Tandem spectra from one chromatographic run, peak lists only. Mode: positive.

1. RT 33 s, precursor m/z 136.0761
Mass,RelativeIntensity
119.0295,42
136.0763,100

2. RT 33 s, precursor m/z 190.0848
Mass,RelativeIntensity
86.0950,100
87.0774,10
88.0732,6
90.0308,7
90.0941,10
100.0798,8
102.0875,6
110.0681,9
118.0585,10
128.0685,7
133.0810,10
141.0560,8
143.0604,6
144.1351,7
146.0410,6
146.0656,11
147.8908,8
150.9803,10
153.0530,7
153.0989,8
164.0592,7
172.0690,7
172.0922,16
173.0431,6
175.0508,10
188.1244,10
190.0824,19

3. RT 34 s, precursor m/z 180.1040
Mass,RelativeIntensity
94.0561,7
108.0701,5
110.9767,4
121.0770,5
135.0946,5
136.0733,18
137.0814,4
149.0246,6
151.0563,9
156.9844,7
158.0673,7
159.0361,8
162.0904,10
164.0762,6
167.0323,5
180.1016,100

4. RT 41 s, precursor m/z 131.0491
Mass,RelativeIntensity
77.0390,2
86.0976,25
88.0120,2
95.0497,4
103.0530,100
104.0581,7
105.0462,5
122.8688,2
125.0212,1
131.0494,41

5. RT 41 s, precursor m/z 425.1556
Mass,RelativeIntensity
109.0329,3
120.0799,70
121.0836,6
124.9874,2
126.0557,2
127.0376,2
138.0343,2
149.0634,5
155.0341,4
160.0378,3
166.0861,100
167.0893,7
201.0270,2
211.0931,2
215.0540,9
215.1337,4
216.0565,3
228.0181,2
241.0354,2
242.0619,3
242.1012,2
257.0758,3
258.0456,2
258.1116,2
259.0889,4
259.1283,2
260.0787,38
261.0758,2
261.1237,2
291.1916,2
312.1109,2
313.1996,2
347.1146,2
384.0811,2
406.1247,3
423.1315,3

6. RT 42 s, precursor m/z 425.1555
Mass,RelativeIntensity
120.0809,44
121.0849,5
127.0342,1
139.0508,1
142.8275,2
149.0609,3
166.0512,2
166.0859,100
167.0870,11
170.0385,2
179.7855,2
182.0999,1
196.0900,1
198.0757,1
211.1170,1
213.0996,1
214.0828,2
215.0547,7
216.0497,1
217.1593,1
223.0009,1
225.1139,2
242.0663,3
250.1143,2
258.0934,5
258.1223,2
260.0748,22
262.0766,1
264.0771,1
278.1007,1
315.0899,1
380.9732,1
392.1508,1
394.1305,2
398.0856,2
423.0372,1

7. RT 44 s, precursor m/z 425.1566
Mass,RelativeIntensity
117.0522,4
120.0803,68
121.0821,6
126.0560,3
130.0887,4
155.0337,5
166.0860,100
167.0923,8
169.0952,4
170.0554,3
174.0411,3
187.0971,4
204.1078,4
215.0536,23
216.0916,3
235.0780,4
242.0658,3
244.1217,6
252.0899,4
254.1101,4
260.0771,18
261.0820,4
264.0141,3
265.0980,3
276.0374,3
281.1876,3
287.0593,3
337.1583,3
366.0169,4
381.0952,5
390.1622,4
397.0265,3
405.1624,3
423.1494,8
423.2476,3
425.1625,7

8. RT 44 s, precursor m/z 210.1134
Mass,RelativeIntensity
81.0311,6
89.0652,11
110.0589,7
125.9841,6
126.0566,4
132.0968,7
136.0741,6
136.0993,5
145.0161,7
146.0563,7
147.0899,7
152.0336,7
164.1050,6
165.0531,7
192.0643,6
199.0378,8
210.1110,100

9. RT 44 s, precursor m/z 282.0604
Mass,RelativeIntensity
116.0677,13
122.0606,10
133.0766,10
134.0594,7
134.0907,8
136.0558,8
137.0463,9
147.0452,7
151.0568,8
151.0764,8
153.0686,8
165.0502,8
166.0914,8
176.0794,11
178.0857,6
178.1084,10
180.9863,8
182.0797,10
187.9818,7
191.1165,6
196.9262,7
197.0894,9
201.0165,9
202.0895,6
214.0722,8
218.1454,8
238.0037,7
238.0734,8
238.1126,6
238.1422,8
258.1571,7
264.1220,8
265.1339,9
274.0557,7
280.1746,8
282.0571,100

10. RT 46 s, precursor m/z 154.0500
Mass,RelativeIntensity
110.0577,7
154.0504,100

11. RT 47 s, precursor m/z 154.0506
Mass,RelativeIntensity
93.0702,5
107.8731,6
109.0227,7
110.0340,5
110.0713,5
126.0593,6
136.0777,5
154.0491,100

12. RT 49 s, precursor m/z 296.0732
Mass,RelativeIntensity
111.0422,9
120.0800,16
139.0883,7
146.0576,6
147.0602,8
152.1143,6
163.0537,8
164.9820,9
165.0241,10
175.0846,7
181.0470,8
181.0986,15
181.1395,12
182.0490,7
187.0956,6
197.1267,8
199.1121,9
209.1264,6
211.0486,9
211.1097,9
215.1008,6
233.0898,7
241.0770,12
246.0761,9
248.0085,9
250.0688,10
251.0630,10
252.0841,6
260.1215,8
262.1115,6
264.0996,6
269.0251,9
277.1212,15
280.1222,7
294.1323,6
296.0749,100

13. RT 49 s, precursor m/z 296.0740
Mass,RelativeIntensity
101.0587,3
120.0820,14
121.0259,6
125.1296,3
136.0629,3
144.0579,4
147.0687,3
155.0639,4
161.1079,4
163.0881,8
168.0627,4
169.1036,3
170.1379,3
171.0572,3
175.0728,3
177.0418,4
181.1024,3
186.0882,3
198.1082,4
209.0224,6
209.0496,4
213.0454,4
215.0895,4
250.1095,4
251.0970,6
251.1447,3
251.1699,3
260.0933,3
271.0453,4
274.1140,4
278.1090,7
279.1073,4
282.0658,5
294.1399,3
294.1775,7
296.0739,100

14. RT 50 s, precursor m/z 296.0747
Mass,RelativeIntensity
110.0618,6
120.0821,42
121.0826,12
122.0749,10
132.0806,7
137.0776,9
139.0336,7
147.0329,7
161.1008,7
162.0761,7
165.0546,11
171.0806,6
173.0951,6
181.0972,16
194.0249,8
194.0585,7
207.0184,7
207.1064,7
227.0654,7
228.1066,10
236.0918,12
243.0636,7
248.0403,6
248.0696,6
249.0653,11
251.0734,7
251.1047,16
252.1060,6
253.1588,7
276.1653,7
277.0754,8
277.1029,6
279.2245,11
294.1028,18
294.1276,18
296.0732,100

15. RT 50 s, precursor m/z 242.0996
Mass,RelativeIntensity
81.0326,9
101.0451,6
103.0414,11
107.0669,7
120.0426,9
120.0822,6
130.0481,9
137.1002,8
141.0719,10
141.9551,6
153.0735,7
161.0599,6
164.0671,7
165.0490,7
177.0708,8
179.1213,11
196.0573,6
197.9988,6
198.0761,12
206.0416,22
206.0623,11
207.0528,6
213.0733,16
215.1379,14
215.1781,7
218.0520,11
218.0762,7
218.0925,10
223.0990,8
223.1207,9
224.1031,6
225.0780,19
225.1138,6
226.1039,9
228.0511,7
242.1017,100

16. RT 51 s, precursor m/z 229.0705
Mass,RelativeIntensity
84.0454,48
99.0441,62
110.0333,48
114.0464,48
133.0633,60
137.0218,62
137.0458,73
141.0630,83
141.1028,50
145.9854,38
156.0652,60
163.9614,40
164.0813,85
165.0980,38
166.1352,44
168.0644,48
168.1075,77
181.9500,54
182.0474,81
182.0901,77
182.1341,58
183.1096,100
183.1361,77
186.9505,46
189.0527,33
196.0814,83
197.0308,44
204.9664,42
210.0757,50
211.0705,60
216.0674,58
219.0760,90
221.1000,83
223.0268,69
224.0933,83
229.0674,71

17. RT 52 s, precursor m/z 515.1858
Mass,RelativeIntensity
125.0817,5
126.0572,5
138.0371,4
153.0472,5
169.0370,4
184.0901,5
204.1016,7
220.1205,4
225.0881,4
226.1086,6
240.0851,5
240.1059,6
242.0998,100
243.1068,5
244.1146,4
244.9471,5
258.9928,4
259.1185,5
262.1106,5
265.1092,5
284.0591,5
296.0736,94
297.0764,12
309.0879,6
315.1058,4
331.1051,5
342.9695,6
347.1210,4
349.9340,4
369.2394,5
407.1491,6
494.1944,6
495.1237,5
506.0347,5
513.1754,7
515.1860,4

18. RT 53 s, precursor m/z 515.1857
Mass,RelativeIntensity
85.0266,5
112.0412,6
141.0591,6
152.0713,6
169.0952,6
173.0766,5
175.0313,9
182.1055,5
187.0672,6
187.1057,6
210.0133,6
210.0472,6
231.1053,5
232.0185,5
240.0639,7
242.0998,85
243.0988,11
254.0942,7
263.0691,5
284.1065,5
296.0235,7
296.0735,100
297.0843,9
313.0960,6
358.0261,5
373.1094,5
374.1847,9
397.0955,5
412.0454,6
431.0149,6
481.1407,8
493.0866,6
501.1855,6
502.0768,6
503.1044,5
513.1545,5

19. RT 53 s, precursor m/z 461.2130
Mass,RelativeIntensity
110.0631,12
112.0456,9
138.0593,15
139.0259,14
139.0946,11
143.1153,17
151.0195,11
164.1097,10
165.1057,13
169.0624,12
173.0555,10
189.1249,45
190.1333,11
197.0885,12
202.1036,10
203.0488,11
207.0546,9
213.1114,10
217.1003,10
220.1159,9
224.0567,12
233.0538,10
236.0776,9
242.0998,100
243.1072,10
265.2002,13
269.0883,10
273.0599,10
286.1411,10
296.0721,9
302.1207,10
340.1404,11
345.0828,9
372.0402,11
459.1551,15
459.1821,14

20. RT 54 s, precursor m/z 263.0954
Mass,RelativeIntensity
115.0464,4
127.0597,5
130.0844,4
134.0600,4
136.0724,3
141.0678,3
148.0719,4
149.0835,3
156.0600,3
156.1023,4
159.1557,4
161.0764,5
162.0551,4
173.0856,4
174.1026,6
174.1238,3
178.0316,3
185.0811,4
191.0518,3
193.0355,3
195.0531,4
197.0822,3
197.1266,4
197.8941,3
199.0942,10
218.0942,3
222.0629,8
226.0299,4
227.0901,8
232.0775,14
236.1523,3
244.1207,5
246.8976,6
247.1030,6
250.9417,3
263.0974,100

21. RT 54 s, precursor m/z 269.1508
Mass,RelativeIntensity
81.0269,6
101.0576,6
110.0669,4
124.9578,7
125.0258,7
135.1231,7
136.0765,9
141.1269,6
143.0630,5
146.0121,5
152.9851,7
153.0517,10
163.0465,9
163.0709,6
168.0635,8
168.1408,5
169.1036,14
191.1161,5
192.0154,5
204.1048,8
207.1172,6
209.1275,8
210.9738,6
222.8795,5
223.1521,11
224.1384,7
232.0975,9
234.1064,5
250.1080,6
250.1649,7
251.1016,11
251.1362,5
251.1605,8
252.0318,6
258.0593,5
269.1505,100

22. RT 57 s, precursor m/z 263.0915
Mass,RelativeIntensity
84.0784,35
99.0437,46
100.0634,48
106.0359,41
115.0353,46
120.0826,56
129.0707,41
147.1122,43
148.9539,40
149.0848,48
157.0979,40
158.0342,44
174.0584,38
181.0768,37
190.0506,71
191.0538,46
191.0775,54
193.0513,46
195.0554,48
196.0995,46
198.1323,43
198.9514,75
200.1044,43
202.0006,37
205.0556,54
206.0379,100
216.0864,38
222.0692,54
225.0507,52
227.0977,71
231.0677,37
232.0788,81
235.0835,41
244.0986,54
244.1404,48
261.0379,38

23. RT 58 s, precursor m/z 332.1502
Mass,RelativeIntensity
74.9748,7
81.0318,9
122.0688,8
140.0598,9
147.0850,11
157.0176,8
174.0765,8
176.0293,11
191.1154,9
202.0694,8
207.0551,11
209.0816,8
215.0648,10
215.1387,8
222.0798,7
226.1222,8
240.0526,8
241.0948,8
246.1149,13
247.1185,10
260.2050,12
269.0219,13
270.1985,9
271.1165,7
278.1090,9
283.1158,12
288.1963,8
299.1189,7
302.0557,8
311.0123,8
312.1472,11
313.1078,9
313.1446,10
330.1707,10
330.2102,8
332.1486,100

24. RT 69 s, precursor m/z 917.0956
Mass,RelativeIntensity
82.9426,5
175.9907,10
222.0892,7
247.9359,5
296.0336,7
296.0724,100
297.0815,25
297.2384,7
323.9722,6
337.9406,6
377.0113,4
431.1361,5
432.2201,6
433.9508,4
455.9576,6
457.0346,4
457.8654,6
469.0161,6
474.1158,4
483.0524,5
488.9218,5
520.8973,7
565.9467,7
567.9851,4
590.1855,4
644.0089,5
676.7020,5
677.9839,5
718.6345,4
725.7503,8
779.8993,4
789.8958,6
789.9896,7
810.7358,7
817.0994,4
832.9893,6

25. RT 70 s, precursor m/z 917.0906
Mass,RelativeIntensity
149.0458,6
223.0710,5
226.0778,6
241.1146,5
243.0817,5
246.9202,5
247.9172,5
292.3318,7
293.0926,8
296.0101,5
296.0740,100
297.0771,22
299.9232,5
320.9148,5
355.0828,5
383.1300,5
405.1489,5
443.1378,5
451.0572,5
463.1740,6
473.5395,5
519.1176,5
521.1005,6
561.7750,6
604.9829,6
643.4476,5
658.1563,7
671.6575,7
677.9694,11
679.0146,5
679.1802,5
773.1641,5
787.9258,6
790.0060,5
842.6922,6
847.0319,5

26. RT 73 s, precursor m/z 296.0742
Mass,RelativeIntensity
84.0829,7
108.0436,5
124.0587,5
164.0305,5
171.0334,6
177.0731,5
178.0873,6
178.9919,4
179.1094,6
181.0612,5
185.0898,5
188.1004,5
192.0240,7
196.0407,6
198.0835,6
199.0005,5
207.8733,5
209.0412,6
218.0470,8
220.0481,5
232.0577,6
233.0294,8
234.0428,5
234.0745,7
244.0617,8
248.0566,6
248.0974,5
259.0328,4
259.0631,5
262.0722,11
276.1356,8
278.0993,5
279.1364,5
294.1120,5
294.1451,18
296.0742,100

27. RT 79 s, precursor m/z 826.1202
Mass,RelativeIntensity
85.9135,5
118.0640,3
146.0575,9
146.9659,3
188.0702,42
189.0675,3
193.8210,3
205.0970,26
206.1015,7
225.9315,4
261.0996,3
324.9711,4
331.9487,5
351.9696,3
364.0412,3
373.9757,4
383.1071,3
413.9736,7
416.9710,3
452.8646,3
459.0017,3
506.0320,3
528.0412,3
540.0060,5
558.0117,4
594.6225,4
616.0071,3
620.9893,3
622.0275,100
623.0298,11
624.0256,7
634.1984,3
643.7903,3
644.0139,3
683.9443,4
786.1874,3

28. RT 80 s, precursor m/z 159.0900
Mass,RelativeIntensity
91.0555,10
106.9907,5
125.0011,9
129.0761,7
129.0994,6
130.0135,7
130.0641,7
132.0803,14
146.9621,10
159.0907,100

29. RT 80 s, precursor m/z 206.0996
Mass,RelativeIntensity
115.0533,3
117.0578,3
118.0641,11
119.0679,2
130.0631,2
132.0800,4
142.0650,3
143.0719,4
144.0799,12
146.0597,46
147.0622,3
159.0920,10
170.0595,4
188.0701,100
189.0725,11
206.0985,1

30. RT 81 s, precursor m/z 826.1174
Mass,RelativeIntensity
117.0556,3
146.0612,4
188.0707,17
189.0673,3
205.0952,21
206.0989,4
212.9129,2
227.0805,3
245.9411,2
246.9207,2
247.9353,2
269.9327,2
269.9983,1
290.9337,1
294.9047,2
329.9484,2
331.9512,3
351.9641,2
353.9610,1
354.9281,2
354.9500,1
373.9629,3
455.9713,1
476.0085,2
477.9889,4
504.0764,1
540.0089,6
541.0410,2
558.0126,7
601.6437,2
603.1160,2
622.0270,100
623.0249,19
624.0451,3
643.9877,2
740.2021,1

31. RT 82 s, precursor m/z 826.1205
Mass,RelativeIntensity
121.0200,2
142.0655,1
144.0815,1
146.0662,2
157.0612,1
159.1005,2
165.0251,1
167.9872,1
170.0593,2
181.1312,2
188.0722,20
189.0749,2
190.0751,1
205.0961,22
206.0979,5
227.0801,2
245.9346,2
249.0645,1
257.0078,1
290.9299,2
297.1071,1
333.9550,1
349.9619,2
352.0846,1
457.9748,2
475.9897,4
477.9848,4
506.6117,1
540.0051,8
540.9988,1
556.0941,1
558.0115,2
621.9621,4
622.0309,100
623.0338,20
623.2751,2

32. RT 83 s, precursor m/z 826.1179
Mass,RelativeIntensity
132.0806,1
144.0828,2
146.0603,4
167.0294,1
188.0711,16
189.0701,2
204.9701,2
205.0966,21
206.1124,2
206.9684,1
229.9205,2
245.9378,2
267.9427,1
285.9524,1
288.9328,1
289.9494,1
290.9300,2
311.9479,1
391.9722,1
393.9548,2
411.9774,2
415.9724,4
455.9830,1
457.9901,1
476.0002,4
477.9860,2
494.0031,1
496.0110,1
513.1146,1
525.1378,1
540.0073,6
558.0136,4
595.1555,1
602.0267,1
622.0282,100
623.0287,16

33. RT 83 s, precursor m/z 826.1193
Mass,RelativeIntensity
118.0648,2
146.0585,2
159.0900,2
188.0693,14
189.0744,4
204.9709,2
205.0971,32
206.0983,4
209.0191,1
216.7881,1
247.9358,2
254.9346,2
270.9363,1
285.9467,1
290.0083,2
290.9271,2
311.9478,1
312.9890,1
331.9521,1
333.9539,1
351.9594,1
393.9631,1
413.9781,2
416.9702,1
455.9895,2
457.9834,2
475.9802,1
477.9927,2
493.7617,1
540.0145,4
541.0078,2
558.0168,2
622.0296,100
622.8975,1
623.0354,13
624.0380,2

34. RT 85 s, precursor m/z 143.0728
Mass,RelativeIntensity
97.9684,10
101.9504,7
113.9628,6
114.9576,8
115.0546,25
116.0573,6
116.9861,6
117.9776,11
136.0662,5
143.0713,100

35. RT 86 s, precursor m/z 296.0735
Mass,RelativeIntensity
86.0961,4
120.0417,3
120.0676,4
122.0784,7
133.0865,3
136.0430,5
136.0762,3
161.1044,5
167.0437,3
167.0713,4
176.1084,3
177.9684,3
178.0824,5
179.0794,4
181.0426,3
187.1223,5
192.0302,4
194.0827,3
195.0180,4
198.1856,3
205.1008,3
222.0481,4
222.0775,3
242.0422,3
244.0802,3
246.0675,3
262.0592,3
265.1237,3
270.9942,4
273.0727,4
274.0515,3
279.0978,4
279.1301,7
294.0923,3
294.1362,8
296.0730,100

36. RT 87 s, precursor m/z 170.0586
Mass,RelativeIntensity
107.0478,6
110.0623,13
115.0505,13
142.0658,24
160.0765,7
170.0599,100

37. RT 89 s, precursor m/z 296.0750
Mass,RelativeIntensity
83.0482,2
96.0451,1
124.0071,2
130.0626,2
134.0945,2
136.1001,2
140.0490,2
147.0527,2
162.0732,2
164.0723,1
166.0853,2
173.0451,2
175.0712,2
176.0271,2
179.0814,2
181.0496,6
182.0543,1
188.0652,2
190.9625,2
204.0960,2
207.0985,1
214.1436,2
233.1171,2
233.2691,2
248.0840,2
249.1288,2
250.0735,2
264.0926,2
273.9485,3
279.0680,2
280.1274,2
281.9846,1
291.0841,2
292.9283,2
294.1487,3
296.0732,100

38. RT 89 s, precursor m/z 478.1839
Mass,RelativeIntensity
115.0507,8
116.0762,9
117.0576,6
118.0663,7
124.9732,8
126.0595,9
138.0546,7
146.0600,37
159.0950,9
169.0319,7
170.0598,8
172.0742,7
178.8501,10
188.0709,100
189.0755,21
190.0730,9
197.0670,6
205.0964,83
206.0815,7
206.1010,7
236.9531,5
249.0657,13
263.0987,7
274.1026,8
276.1249,7
281.1187,5
310.1160,10
313.1369,6
317.2408,6
341.2340,9
355.0691,8
360.2130,9
365.0555,6
377.0714,5
415.1393,5
476.1747,14

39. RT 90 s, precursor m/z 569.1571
Mass,RelativeIntensity
119.0692,2
130.0648,3
140.1315,4
146.0611,2
152.0255,2
152.0578,13
161.0607,3
196.0626,3
205.1040,5
215.0647,2
248.0474,3
252.1224,2
258.9279,2
295.1558,3
296.0742,100
297.0195,3
297.0778,19
298.0918,2
299.2458,3
304.1291,2
319.9966,2
330.0571,2
331.1079,2
343.1656,2
353.1010,2
358.0516,2
361.1530,3
370.0618,2
402.1315,3
410.1395,3
442.0820,3
447.9912,2
499.5365,3
551.1993,2
552.1767,2
557.0693,2

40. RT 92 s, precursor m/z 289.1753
Mass,RelativeIntensity
89.0693,4
101.0535,6
119.0472,7
125.9853,4
126.0587,6
128.0638,5
130.0646,5
148.0176,4
157.0684,6
171.1529,9
175.0860,8
177.0239,5
177.0804,6
180.0777,3
189.0581,7
189.1310,5
193.0997,5
198.1256,4
211.1327,6
214.0916,7
216.9946,6
229.0735,9
240.0035,5
251.1005,8
257.0712,4
274.0935,9
278.1115,5
279.0251,5
280.0648,4
284.0909,4
285.0411,4
289.1755,100

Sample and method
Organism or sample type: Homo sapiens
Mass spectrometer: maXis
Study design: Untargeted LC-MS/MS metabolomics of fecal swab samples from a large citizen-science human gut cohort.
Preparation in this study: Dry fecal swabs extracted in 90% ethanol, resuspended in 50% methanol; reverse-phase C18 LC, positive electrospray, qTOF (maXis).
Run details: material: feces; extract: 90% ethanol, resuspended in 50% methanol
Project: AmericanGut3K dataset
Repository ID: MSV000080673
